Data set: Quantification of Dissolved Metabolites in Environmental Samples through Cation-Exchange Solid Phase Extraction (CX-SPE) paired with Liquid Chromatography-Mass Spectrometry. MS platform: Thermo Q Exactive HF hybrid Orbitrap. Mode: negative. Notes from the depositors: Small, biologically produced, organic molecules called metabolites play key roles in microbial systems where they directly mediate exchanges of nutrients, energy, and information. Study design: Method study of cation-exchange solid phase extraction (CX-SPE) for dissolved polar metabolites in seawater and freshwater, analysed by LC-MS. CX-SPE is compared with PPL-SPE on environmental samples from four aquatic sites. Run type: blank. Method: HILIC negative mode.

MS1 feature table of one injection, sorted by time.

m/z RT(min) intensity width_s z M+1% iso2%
194.013 7.56 5.0e4 49 - - -
114.935 7.58 2.4e5 7 - - -
146.045 7.58 5.4e4 7 - - -
78.966 7.59 2.0e5 167 - - -
178.997 7.59 6.3e4 16 - - -
138.004 7.59 5.0e4 18 - - -
149.060 7.61 2.9e5 15 - - -
124.991 7.61 2.1e5 11 - - -
160.018 7.61 9.8e4 14 - - -
94.997 7.61 5.4e4 126 - - -
190.002 7.62 2.3e5 17 2 24 -
228.034 7.62 2.2e5 13 1 11 -
189.983 7.62 5.1e4 16 - - -
128.034 7.64 3.0e5 24 - - -
61.017 7.64 1.1e5 15 - - -
61.003 7.64 7.1e4 8 - - -
167.053 7.67 1.4e5 20 - - -
114.935 7.68 2.7e5 6 - - -
144.066 7.68 1.0e5 22 - - -
146.045 7.70 8.1e4 11 - - -
125.899 7.71 8.8e4 16 - - -
139.975 7.71 4.9e4 99 - - -
155.001 7.71 4.8e4 15 - - -
194.502 7.73 1.5e5 16 - - -
224.093 7.75 5.6e4 21 - - -
79.956 7.76 3.2e5 18 - - -
114.935 7.76 2.7e5 4 - - -
130.050 7.76 2.4e5 20 - - -
122.035 7.76 1.6e5 7 - - -
191.997 7.76 1.3e5 12 - - -
355.099 7.76 1.3e5 142 - - -
126.019 7.76 7.1e4 12 - - -
152.002 7.78 1.7e5 11 - - -
123.970 7.78 1.5e5 11 - - -
167.053 7.78 1.4e5 7 - - -
94.029 7.78 1.2e5 18 - - -
112.040 7.78 9.5e4 24 - - -
144.030 7.78 7.3e4 17 - - -
156.030 7.78 5.6e4 7 - - -
195.906 7.78 4.9e4 56 - - -
254.997 7.79 4.9e4 22 - - -
93.034 7.81 3.4e5 15 - - -
221.046 7.81 4.8e4 10 - - -
102.055 7.82 8.4e4 132 - - -
114.935 7.84 2.3e5 5 - - -
221.082 7.84 7.9e4 37 - - -
223.007 7.86 2.2e5 16 2 28 -
371.220 7.86 8.4e4 13 - - -
134.072 7.89 8.7e4 26 - - -
114.935 7.90 2.0e5 5 - - -
96.959 7.90 1.5e5 111 - - -
93.972 7.90 8.5e4 11 - - -
209.010 7.90 7.4e4 18 - - -
173.990 7.90 7.3e4 11 - - -
94.962 7.90 4.8e4 33 - - -
194.973 7.92 1.8e5 10 - - -
384.080 7.92 8.9e4 12 - - -
168.992 7.92 7.9e4 14 - - -
211.997 7.92 7.6e4 22 - - -
61.027 7.92 5.8e4 15 - - -
184.999 7.93 8.5e4 10 - - -
79.956 7.95 3.1e5 12 - - -
122.035 7.95 1.7e5 22 - - -
123.067 7.95 5.3e4 7 - - -
109.051 7.95 4.8e4 22 - - -
212.132 7.95 4.8e4 75 - - -
227.645 7.95 4.7e4 14 - - -
211.280 7.97 4.7e4 48 - - -
212.875 7.97 4.6e4 46 - - -
61.002 8.00 7.7e4 10 - - -
155.984 8.00 6.1e4 17 - - -
259.029 8.00 4.7e4 11 - - -
188.004 8.01 1.4e5 11 - - -
190.991 8.01 9.7e4 14 - - -
76.987 8.01 4.9e4 12 - - -
216.089 8.03 7.4e4 8 - - -
194.906 8.06 2.1e5 145 - - -
181.025 8.06 5.5e4 20 - - -
61.010 8.06 4.6e4 38 - - -
167.053 8.07 1.5e5 19 - - -
139.998 8.07 1.5e5 10 - - -
61.003 8.07 7.3e4 10 - - -
160.497 8.09 6.3e4 16 - - -
114.935 8.11 2.2e5 13 - - -
61.036 8.11 7.0e4 49 - - -
61.027 8.11 5.5e4 10 - - -
211.007 8.14 8.7e4 14 - - -
165.010 8.15 9.3e4 10 - - -
235.997 8.17 8.3e4 16 - - -
199.007 8.17 8.2e4 22 - - -
402.000 8.17 7.5e4 16 - - -
310.131 8.17 5.7e4 39 - - -
250.016 8.17 5.6e4 7 - - -
210.008 8.17 5.4e4 8 - - -
254.013 8.17 4.9e4 11 - - -
139.965 8.18 3.5e5 14 - - -
79.956 8.18 2.8e5 20 - - -
331.029 8.18 1.3e5 15 1 20 -
131.015 8.18 8.1e4 11 - - -
313.012 8.18 6.2e4 13 - - -
227.643 8.18 4.8e4 16 - - -
307.029 8.20 1.3e5 12 - - -
439.122 8.20 8.3e4 15 - - -
160.018 8.20 7.1e4 12 - - -
203.999 8.21 1.0e5 20 - - -
171.029 8.21 4.7e4 15 - - -
66.009 8.23 1.8e5 8 - - -
256.029 8.25 3.2e5 11 1 15 9
227.997 8.25 1.9e5 12 - - -
153.010 8.25 9.6e4 11 - - -
210.018 8.25 6.6e4 12 2 42 -
61.004 8.25 5.2e4 10 - - -
219.005 8.26 4.6e4 10 - - -
94.963 8.28 5.6e4 18 - - -
204.497 8.31 9.4e4 25 - - -
66.009 8.32 1.6e5 9 - - -
61.010 8.34 5.0e4 24 - - -
203.989 8.36 2.0e5 14 2 21 -
209.999 8.36 1.4e5 14 - - -
100.052 8.37 9.4e4 13 - - -
93.045 8.37 5.2e4 24 - - -
201.113 8.39 2.6e5 14 1 16 -
149.986 8.39 6.1e4 12 - - -
61.027 8.39 5.0e4 7 - - -
114.935 8.43 2.0e5 14 - - -
61.998 8.43 5.7e4 7 - - -
244.029 8.45 7.0e4 12 - - -
167.053 8.48 1.4e5 24 - - -
190.981 8.48 1.0e5 14 - - -
190.999 8.50 1.2e5 16 - - -
305.013 8.50 1.1e5 15 - - -
156.030 8.50 5.1e4 7 - - -
180.996 8.58 8.7e4 17 - - -
196.991 8.59 1.4e5 17 - - -
61.027 8.61 5.8e4 18 - - -
176.817 8.61 4.9e4 8 - - -
163.896 8.62 5.8e4 10 - - -
76.003 8.62 5.4e4 27 - - -
254.883 8.64 3.7e5 10 - - -
252.885 8.64 3.5e5 10 - - -
256.087 8.64 2.6e5 150 - - -
114.935 8.64 1.8e5 6 - - -
330.862 8.64 1.3e5 10 - - -
213.023 8.64 1.2e5 11 2 25 -
290.008 8.64 7.7e4 11 - - -
292.005 8.64 7.4e4 10 - - -
165.894 8.64 6.6e4 8 - - -
169.849 8.64 5.7e4 10 - - -
182.825 8.64 5.4e4 5 - - -
330.993 8.65 3.0e5 14 1 16 -
332.860 8.65 1.4e5 10 - - -
61.017 8.65 1.2e5 4 - - -
210.060 8.65 1.1e5 27 - - -
61.998 8.65 6.4e4 12 - - -
118.040 8.67 3.3e5 23 - - -
119.061 8.67 9.1e4 12 - - -
89.013 8.67 8.6e4 5 - - -
225.090 8.67 8.1e4 6 - - -
120.019 8.67 7.4e4 10 - - -
243.100 8.67 5.4e4 28 - - -
142.040 8.67 5.2e4 12 - - -
164.992 8.67 4.9e4 15 - - -
140.046 8.67 4.8e4 24 - - -
229.072 8.67 4.7e4 73 - - -
136.051 8.69 3.8e5 13 - - -
107.043 8.69 3.7e5 5 - - -
82.029 8.69 3.4e5 25 - - -
68.013 8.69 3.4e5 16 - - -
133.051 8.69 3.3e5 6 - - -
134.035 8.69 3.3e5 19 - - -
66.009 8.69 2.9e5 4 - - -
122.035 8.69 2.7e5 4 - - -
186.078 8.69 2.6e5 5 - - -
124.051 8.69 2.6e5 26 - - -
147.067 8.69 2.5e5 5 - - -
107.024 8.69 2.3e5 11 - - -
95.024 8.69 2.3e5 23 - - -
175.062 8.69 2.1e5 5 - - -
65.997 8.69 1.9e5 23 - - -
90.009 8.69 1.9e5 5 - - -
108.019 8.69 1.9e5 4 - - -
138.067 8.69 1.8e5 20 - - -
177.078 8.69 1.8e5 7 - - -
144.056 8.69 1.5e5 5 - - -
198.078 8.69 1.5e5 6 - - -
172.062 8.69 1.3e5 7 - - -
149.046 8.69 1.2e5 17 - - -
202.073 8.69 1.2e5 6 - - -
185.083 8.69 1.1e5 7 - - -
135.067 8.69 1.1e5 5 - - -
69.008 8.69 1.0e5 10 - - -
134.072 8.69 1.0e5 32 - - -
116.024 8.69 1.0e5 5 - - -
210.079 8.69 9.8e4 5 - - -
67.029 8.69 9.1e4 25 - - -
160.051 8.69 8.6e4 5 - - -
98.035 8.69 8.5e4 7 - - -
135.056 8.69 8.4e4 14 - - -
162.078 8.69 8.2e4 5 - - -
158.072 8.69 7.5e4 10 - - -
160.062 8.69 7.3e4 10 - - -
228.089 8.69 7.1e4 8 - - -
107.037 8.69 7.0e4 5 - - -
158.046 8.69 6.6e4 9 - - -
84.027 8.69 6.2e4 14 - - -
178.815 8.69 6.1e4 12 - - -
199.074 8.69 6.0e4 10 - - -
164.046 8.69 5.8e4 8 - - -
104.024 8.69 5.6e4 20 - - -
200.058 8.69 5.1e4 4 - - -
159.030 8.69 4.6e4 21 - - -
185.012 8.72 3.7e5 9 - - -
128.034 8.72 9.6e4 54 - - -
94.996 8.72 4.7e4 25 - - -
114.935 8.77 2.0e5 7 - - -
122.967 8.77 1.9e5 119 - - -
227.997 8.77 1.4e5 10 - - -
61.002 8.77 1.0e5 15 - - -
146.965 8.78 1.0e5 29 - - -
176.984 8.78 6.4e4 11 - - -
234.042 8.78 4.7e4 100 - - -
167.053 8.80 1.3e5 32 - - -
140.986 8.80 9.5e4 43 - - -
210.041 8.80 6.4e4 13 - - -
123.970 8.80 4.7e4 10 - - -
122.035 8.81 1.8e5 12 - - -
76.987 8.81 5.6e4 18 - - -
151.025 8.85 6.6e4 13 - - -
161.060 8.85 4.8e4 18 - - -
216.005 8.86 9.5e4 15 - - -
114.935 8.89 2.0e5 13 - - -
182.994 8.89 1.8e5 28 2 22 -
256.029 8.89 1.6e5 12 - - -
195.983 8.89 1.2e5 15 - - -
163.076 8.91 9.0e4 14 - - -
235.061 8.91 8.0e4 15 - - -
94.997 8.91 5.3e4 24 - - -
79.956 8.92 2.7e5 28 - - -
207.066 8.92 1.5e5 16 - - -
179.997 8.92 1.1e5 10 - - -
116.034 8.96 2.8e5 12 - - -
210.018 8.96 1.3e5 16 - - -
305.050 8.97 4.0e5 12 1 16 -
260.052 8.97 1.5e5 11 - - -
153.018 8.97 6.8e4 11 - - -
224.020 8.97 6.6e4 9 - - -
160.001 8.97 6.2e4 9 - - -
61.027 8.97 5.3e4 16 - - -
183.992 8.99 3.4e5 12 - - -
221.046 8.99 9.0e4 13 - - -
105.018 9.00 1.4e5 13 - - -
202.499 9.02 6.6e4 17 - - -
177.055 9.02 4.6e4 14 - - -
141.001 9.03 8.4e4 50 - - -
127.530 9.03 7.7e4 12 - - -
210.519 9.03 6.1e4 10 - - -
227.639 9.03 4.7e4 23 - - -
127.029 9.07 4.0e5 11 - - -
210.069 9.07 1.2e5 10 - - -
255.067 9.08 4.0e5 11 1 20 -
217.108 9.08 1.3e5 15 - - -
61.010 9.08 4.9e4 22 - - -
122.035 9.10 2.0e5 5 - - -
199.961 9.10 5.0e4 10 - - -
349.075 9.11 9.1e4 10 - - -
298.963 9.11 4.8e4 7 - - -
122.955 9.11 4.8e4 6 - - -
66.009 9.13 2.4e5 6 - - -
65.997 9.13 1.9e5 8 - - -
311.953 9.13 1.0e5 8 - - -
69.008 9.13 8.7e4 9 - - -
107.037 9.13 6.5e4 9 - - -
389.930 9.13 6.1e4 9 - - -
159.968 9.16 1.9e5 8 - - -
223.007 9.16 1.3e5 8 - - -
269.046 9.16 1.1e5 11 - - -
138.985 9.16 1.0e5 10 - - -
206.015 9.16 7.5e4 17 - - -
61.027 9.16 5.8e4 12 - - -
222.965 9.17 9.8e4 9 - - -
209.010 9.17 6.7e4 13 - - -
114.935 9.19 1.6e5 11 - - -
293.177 9.19 1.1e5 6 - - -
134.018 9.19 4.8e4 7 - - -
122.035 9.21 2.3e5 3 - - -
127.076 9.21 1.3e5 17 - - -
61.017 9.21 1.1e5 5 - - -
177.055 9.24 4.7e4 12 - - -
140.071 9.25 1.9e5 197 - - -
113.060 9.25 6.7e4 23 - - -
230.013 9.27 2.2e5 9 - - -
122.035 9.27 1.9e5 6 - - -
114.935 9.27 1.5e5 4 - - -
132.029 9.28 3.1e5 10 - - -
123.970 9.28 8.5e4 9 - - -
94.963 9.28 5.3e4 31 - - -
212.018 9.28 4.7e4 60 - - -
176.997 9.30 2.6e5 8 - - -
190.991 9.30 1.0e5 12 - - -
61.036 9.32 5.9e4 29 - - -
76.987 9.33 6.8e4 5 - - -
94.997 9.33 4.9e4 23 - - -
192.103 9.36 8.6e4 16 - - -
172.062 9.39 4.0e5 7 - - -
124.051 9.39 3.9e5 10 - - -
189.078 9.39 3.7e5 8 - - -
198.078 9.39 3.7e5 7 - - -
202.073 9.39 3.5e5 7 - - -
108.056 9.39 3.5e5 7 - - -
146.072 9.39 3.4e5 7 - - -
179.057 9.39 3.4e5 7 - - -
144.056 9.39 3.3e5 8 - - -
184.062 9.39 3.2e5 7 - - -
94.004 9.39 3.1e5 5 - - -
177.078 9.39 3.1e5 11 - - -
138.067 9.39 3.0e5 10 - - -
178.062 9.39 2.8e5 6 - - -
149.046 9.39 2.8e5 9 - - -
187.062 9.39 2.8e5 9 - - -
97.040 9.39 2.7e5 9 - - -
161.046 9.39 2.7e5 7 - - -
225.090 9.39 2.6e5 5 - - -
94.040 9.39 2.6e5 3 - - -
216.089 9.39 2.5e5 8 - - -
210.079 9.39 2.5e5 4 - - -
134.072 9.39 2.5e5 7 - - -
119.024 9.39 2.5e5 5 - - -
114.019 9.39 2.5e5 35 - - -
104.025 9.39 2.4e5 6 - - -
111.019 9.39 2.3e5 10 - - -
125.035 9.39 2.3e5 9 - - -
201.078 9.39 2.3e5 8 - - -
172.991 9.39 2.3e5 4 - - -
185.083 9.39 2.2e5 5 - - -
137.035 9.39 2.2e5 10 - - -
148.952 9.39 2.1e5 147 - - -
160.051 9.39 2.1e5 8 - - -
158.047 9.39 2.1e5 5 - - -
113.035 9.39 2.1e5 11 - - -
158.072 9.39 2.1e5 6 - - -
174.067 9.39 2.0e5 4 - - -
127.051 9.39 2.0e5 7 - - -
84.019 9.39 2.0e5 7 - - -
96.056 9.39 1.9e5 12 - - -
190.073 9.39 1.9e5 13 - - -
133.040 9.39 1.8e5 9 - - -
174.078 9.39 1.8e5 7 - - -
191.094 9.39 1.8e5 8 - - -
110.071 9.39 1.7e5 4 - - -
152.046 9.39 1.7e5 8 - - -
135.056 9.39 1.7e5 8 - - -
161.083 9.39 1.7e5 9 - - -
183.067 9.39 1.6e5 11 - - -
138.030 9.39 1.6e5 7 - - -
239.106 9.39 1.6e5 6 - - -
149.083 9.39 1.6e5 4 - - -
67.029 9.39 1.6e5 4 - - -
190.002 9.39 1.5e5 3 - - -
117.019 9.39 1.5e5 4 - - -
146.035 9.39 1.5e5 9 - - -
88.987 9.39 1.5e5 8 - - -
196.065 9.39 1.5e5 24 - - -
228.089 9.39 1.5e5 5 - - -
165.078 9.39 1.5e5 9 - - -
151.062 9.39 1.5e5 10 - - -
116.024 9.39 1.5e5 12 - - -
169.052 9.39 1.4e5 5 - - -
164.046 9.39 1.4e5 10 - - -
228.034 9.39 1.4e5 4 - - -
100.003 9.39 1.4e5 7 - - -
139.051 9.39 1.4e5 8 - - -
205.073 9.39 1.4e5 7 - - -
126.030 9.39 1.4e5 6 - - -
193.073 9.39 1.3e5 10 - - -
120.019 9.39 1.3e5 7 - - -
156.056 9.39 1.3e5 7 - - -
230.105 9.39 1.3e5 5 - - -
110.024 9.39 1.3e5 18 - - -
204.089 9.39 1.3e5 8 - - -
191.057 9.39 1.3e5 9 - - -
164.083 9.39 1.3e5 9 - - -
151.051 9.39 1.3e5 5 - - -
223.074 9.39 1.2e5 3 - - -
203.094 9.39 1.2e5 9 - - -
182.047 9.39 1.2e5 5 - - -
211.074 9.39 1.2e5 5 - - -
102.055 9.39 1.2e5 115 - - -
140.046 9.39 1.2e5 13 - - -
123.019 9.39 1.1e5 9 - - -
168.030 9.39 1.1e5 6 - - -
99.055 9.39 1.1e5 9 - - -
237.090 9.39 1.1e5 7 - - -
89.014 9.39 1.1e5 12 - - -
181.992 9.39 1.1e5 7 - - -
243.101 9.39 1.1e5 12 - - -
137.046 9.39 1.1e5 13 - - -
214.110 9.39 1.1e5 4 - - -
119.061 9.39 1.0e5 9 - - -
150.030 9.39 1.0e5 10 - - -
348.871 9.39 1.0e5 5 - - -
